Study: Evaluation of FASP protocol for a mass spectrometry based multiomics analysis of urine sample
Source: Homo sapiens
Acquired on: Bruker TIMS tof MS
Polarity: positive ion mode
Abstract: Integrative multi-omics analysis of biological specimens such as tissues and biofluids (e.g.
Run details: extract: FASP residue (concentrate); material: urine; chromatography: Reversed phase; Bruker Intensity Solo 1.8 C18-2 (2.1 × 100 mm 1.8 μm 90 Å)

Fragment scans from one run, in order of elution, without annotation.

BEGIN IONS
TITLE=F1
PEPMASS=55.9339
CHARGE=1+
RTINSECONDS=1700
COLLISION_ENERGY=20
55.9240 33
55.9335 100
END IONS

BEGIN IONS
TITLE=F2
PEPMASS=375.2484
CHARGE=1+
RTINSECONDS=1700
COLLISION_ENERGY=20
101.0573 2
272.9898 9
303.8927 9
352.2536 2
375.2478 100
END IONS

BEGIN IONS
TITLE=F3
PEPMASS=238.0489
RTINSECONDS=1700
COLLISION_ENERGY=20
45.0337 100
60.9871 23
87.0425 6
111.9609 17
134.9875 33
200.8253 6
END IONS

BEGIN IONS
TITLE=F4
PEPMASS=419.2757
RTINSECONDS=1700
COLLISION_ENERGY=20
61.0393 76
73.0273 100
128.9303 22
172.1374 22
287.8852 27
344.2873 22
399.8438 22
419.2756 88
END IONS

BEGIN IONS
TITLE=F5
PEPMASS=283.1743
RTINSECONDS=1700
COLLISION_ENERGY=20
45.0336 100
55.0158 67
83.0824 42
126.9392 9
160.9887 32
176.9906 34
180.0397 50
218.2072 9
END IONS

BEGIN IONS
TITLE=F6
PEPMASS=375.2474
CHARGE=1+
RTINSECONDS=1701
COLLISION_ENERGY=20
56.9416 12
69.8840 3
86.0974 12
316.9968 11
330.9099 4
375.2476 100
END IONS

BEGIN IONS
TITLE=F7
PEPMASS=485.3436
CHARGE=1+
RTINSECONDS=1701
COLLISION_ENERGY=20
45.0331 100
105.0701 21
127.1499 27
165.0899 26
200.9634 4
207.8533 16
247.2023 18
256.8279 17
260.3026 4
273.9054 4
315.1808 21
359.2072 37
END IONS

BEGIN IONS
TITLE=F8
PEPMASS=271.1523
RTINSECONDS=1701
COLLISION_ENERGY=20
55.9361 100
59.0580 52
60.0448 29
132.9025 57
148.9675 42
160.9102 75
204.9442 52
242.2470 92
243.9773 45
254.2453 60
END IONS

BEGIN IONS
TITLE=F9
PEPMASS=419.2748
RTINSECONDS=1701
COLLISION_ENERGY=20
49.1636 8
185.3439 8
359.2163 24
419.2740 100
END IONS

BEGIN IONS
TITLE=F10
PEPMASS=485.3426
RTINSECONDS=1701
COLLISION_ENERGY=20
45.0459 86
209.1167 82
247.2016 84
259.8592 100
295.0105 18
315.1771 98
338.9016 18
366.2325 72
401.0074 18
485.3477 70
END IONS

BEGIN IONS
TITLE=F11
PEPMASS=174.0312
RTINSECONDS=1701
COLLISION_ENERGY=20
43.0197 100
77.2227 15
90.9457 39
100.4908 15
119.2843 15
END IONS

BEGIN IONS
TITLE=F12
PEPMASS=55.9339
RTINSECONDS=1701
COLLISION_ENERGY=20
55.9348 100
END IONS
